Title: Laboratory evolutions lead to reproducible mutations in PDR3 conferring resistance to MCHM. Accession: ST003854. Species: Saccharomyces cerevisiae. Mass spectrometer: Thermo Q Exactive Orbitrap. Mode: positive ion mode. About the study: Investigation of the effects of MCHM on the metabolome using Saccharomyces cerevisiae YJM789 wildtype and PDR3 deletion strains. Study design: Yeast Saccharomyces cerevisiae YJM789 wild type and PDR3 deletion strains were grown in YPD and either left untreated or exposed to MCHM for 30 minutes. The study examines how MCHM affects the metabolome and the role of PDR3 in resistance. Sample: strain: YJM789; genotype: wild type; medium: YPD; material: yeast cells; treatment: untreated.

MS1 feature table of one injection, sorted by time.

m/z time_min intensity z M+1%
257.165 0.49 1.3e6 1 17
185.108 0.49 6.9e5 - -
194.154 0.49 2.0e5 - -
201.139 0.49 1.7e5 - -
326.172 0.49 1.3e5 - -
330.228 0.49 8.2e4 - -
82.049 0.49 7.5e4 - -
126.128 0.49 7.0e4 - -
184.064 0.51 1.8e6 - -
206.046 0.51 6.7e5 - -
245.095 0.51 5.7e5 - -
223.181 0.51 1.9e5 - -
84.058 0.51 1.6e5 - -
222.020 0.51 1.1e5 - -
181.097 0.51 9.6e4 - -
227.010 0.51 7.3e4 - -
228.233 0.52 3.3e5 - -
267.078 0.52 2.5e5 - -
153.139 0.52 2.3e5 - -
180.139 0.52 2.1e5 - -
173.071 0.52 2.0e5 - -
148.112 0.52 1.2e5 - -
276.134 0.52 1.2e5 - -
86.061 0.52 8.1e4 - -
227.103 0.53 1.5e6 1 9
144.139 0.53 5.4e5 - -
253.093 0.53 5.0e5 - -
265.191 0.53 4.7e5 - -
187.123 0.53 4.2e5 - -
137.046 0.53 4.1e5 - -
368.292 0.53 3.8e5 - -
209.165 0.53 2.6e5 - -
169.170 0.53 1.9e5 - -
275.075 0.53 1.8e5 - -
178.993 0.53 1.8e5 - -
259.181 0.53 1.2e5 - -
175.123 0.53 1.1e5 - -
152.949 0.53 8.8e4 - -
581.257 0.53 7.9e4 - -
375.346 0.53 7.9e4 - -
251.176 0.55 3.9e5 - -
175.072 0.55 3.8e5 - -
211.069 0.55 3.6e5 - -
116.144 0.55 2.4e5 - -
219.036 0.55 1.8e5 - -
121.065 0.55 1.5e5 - -
239.225 0.55 1.4e5 - -
130.065 0.55 1.2e5 - -
207.159 0.55 1.2e5 - -
110.072 0.55 8.4e4 - -
368.265 0.55 8.3e4 - -
240.144 0.55 8.2e4 - -
385.272 0.55 8.0e4 - -
318.228 0.55 7.6e4 - -
103.125 0.55 7.6e4 - -
366.249 0.55 6.6e4 - -
229.134 0.56 1.7e6 1 14
189.087 0.56 5.3e5 - -
173.108 0.56 5.1e5 - -
293.113 0.56 3.7e5 - -
181.080 0.56 3.3e5 - -
138.115 0.56 2.8e5 - -
138.105 0.56 2.1e5 - -
166.123 0.56 1.5e5 - -
171.113 0.56 1.5e5 - -
432.259 0.56 9.5e4 - -
178.134 0.57 1.2e6 - -
139.123 0.57 8.8e5 - -
195.150 0.57 3.4e5 - -
221.092 0.57 1.9e5 - -
277.105 0.57 1.1e5 - -
114.128 0.57 1.1e5 - -
161.108 0.57 1.0e5 - -
706.437 0.57 9.5e4 - -
144.066 0.57 9.3e4 - -
314.196 0.57 8.7e4 - -
181.015 0.57 7.3e4 - -
272.186 0.59 1.1e6 1 16
140.053 0.59 4.8e5 - -
208.064 0.59 3.0e5 - -
243.098 0.59 2.7e5 - -
237.160 0.59 2.1e5 - -
230.046 0.59 1.4e5 - -
314.129 0.59 1.4e5 - -
61.042 0.59 1.3e5 - -
215.118 0.60 9.5e5 - -
300.156 0.60 3.9e5 - -
124.100 0.60 3.0e5 - -
200.107 0.60 2.8e5 - -
211.123 0.60 2.0e5 - -
231.150 0.60 1.5e5 - -
169.097 0.60 1.0e5 - -
322.138 0.60 9.7e4 - -
247.144 0.60 9.0e4 - -
173.202 0.60 7.7e4 - -
187.072 0.61 1.3e6 1 9
159.092 0.61 7.1e5 - -
125.108 0.61 7.1e5 - -
201.087 0.61 4.6e5 - -
205.065 0.61 3.2e5 - -
245.077 0.61 2.7e5 - -
231.036 0.61 2.6e5 - -
157.097 0.61 1.8e5 - -
152.107 0.61 1.7e5 - -
113.035 0.61 1.5e5 - -
156.139 0.61 8.9e4 - -
169.061 0.63 3.1e5 - -
146.154 0.63 2.6e5 - -
223.144 0.64 6.5e5 - -
141.139 0.64 4.6e5 - -
147.092 0.64 3.1e5 - -
169.134 0.64 2.3e5 - -
164.107 0.64 1.6e5 - -
84.058 0.64 1.6e5 - -
194.154 0.64 1.0e5 - -
121.076 0.65 8.6e5 - -
248.222 0.65 7.2e5 - -
201.103 0.65 5.6e5 - -
134.118 0.65 3.3e5 - -
217.134 0.65 2.9e5 - -
245.095 0.65 1.5e5 - -
243.134 0.65 8.3e4 - -
167.118 0.67 1.7e6 1 9
145.061 0.67 8.7e5 - -
181.134 0.67 8.1e5 - -
145.076 0.67 6.9e5 - -
186.088 0.67 2.6e5 - -
233.129 0.67 2.0e5 - -
163.072 0.67 1.9e5 - -
286.140 0.67 1.6e5 - -
444.309 0.67 1.2e5 - -
229.118 0.67 1.2e5 - -
198.186 0.67 9.0e4 - -
217.020 0.68 6.5e5 - -
150.092 0.68 6.0e5 - -
165.103 0.68 5.5e5 - -
173.056 0.68 5.3e5 - -
98.097 0.68 2.1e5 - -
155.045 0.68 1.7e5 - -
130.123 0.68 1.7e5 - -
301.998 0.68 1.5e5 - -
177.102 0.68 1.5e5 - -
191.978 0.68 1.4e5 - -
117.111 0.68 1.1e5 - -
111.056 0.68 1.1e5 - -
115.087 0.68 9.9e4 - -
329.230 0.68 8.8e4 - -
193.134 0.69 7.3e5 - -
138.092 0.69 5.3e5 - -
235.144 0.69 1.7e5 - -
100.088 0.69 1.0e5 - -
317.194 0.69 7.0e4 - -
153.102 0.71 1.4e6 1 7
217.105 0.71 1.4e6 - -
111.092 0.71 4.7e5 - -
59.073 0.71 2.8e5 - -
162.078 0.71 2.8e5 - -
203.118 0.71 2.7e5 - -
142.123 0.71 1.8e5 - -
313.234 0.71 1.7e5 - -
150.103 0.71 1.2e5 - -
378.358 0.71 1.1e5 - -
231.084 0.71 1.1e5 - -
498.327 0.71 8.8e4 - -
341.266 0.72 1.6e6 - -
85.029 0.72 1.2e6 - -
273.167 0.72 8.1e5 1 15
369.298 0.72 6.4e5 1 23
227.118 0.72 2.8e5 - -
211.145 0.72 2.0e5 - -
239.176 0.72 1.8e5 - -
427.303 0.72 1.4e5 - -
259.152 0.72 1.3e5 - -
277.105 0.72 1.2e5 - -
174.149 0.72 1.2e5 - -
306.191 0.72 8.3e4 - -
204.105 0.73 3.2e5 - -
200.055 0.73 3.2e5 - -
182.104 0.73 2.7e5 - -
155.118 0.73 2.5e5 - -
190.083 0.73 2.4e5 - -
84.058 0.73 2.0e5 - -
65.014 0.73 1.7e5 - -
383.277 0.73 1.7e5 - -
311.220 0.73 9.8e4 - -
240.144 0.73 9.8e4 - -
58.066 0.75 1.6e6 - -
59.074 0.75 9.6e5 - -
105.070 0.75 7.3e5 - -
138.043 0.75 7.3e5 - -
204.080 0.75 6.3e5 - -
175.002 0.75 5.5e5 - -
204.168 0.75 4.9e5 - -
219.113 0.75 4.4e5 - -
181.010 0.75 4.4e5 - -
51.031 0.75 3.8e5 - -
136.076 0.75 3.0e5 - -
131.061 0.75 2.2e5 - -
178.072 0.75 2.1e5 - -
129.139 0.75 1.7e5 - -
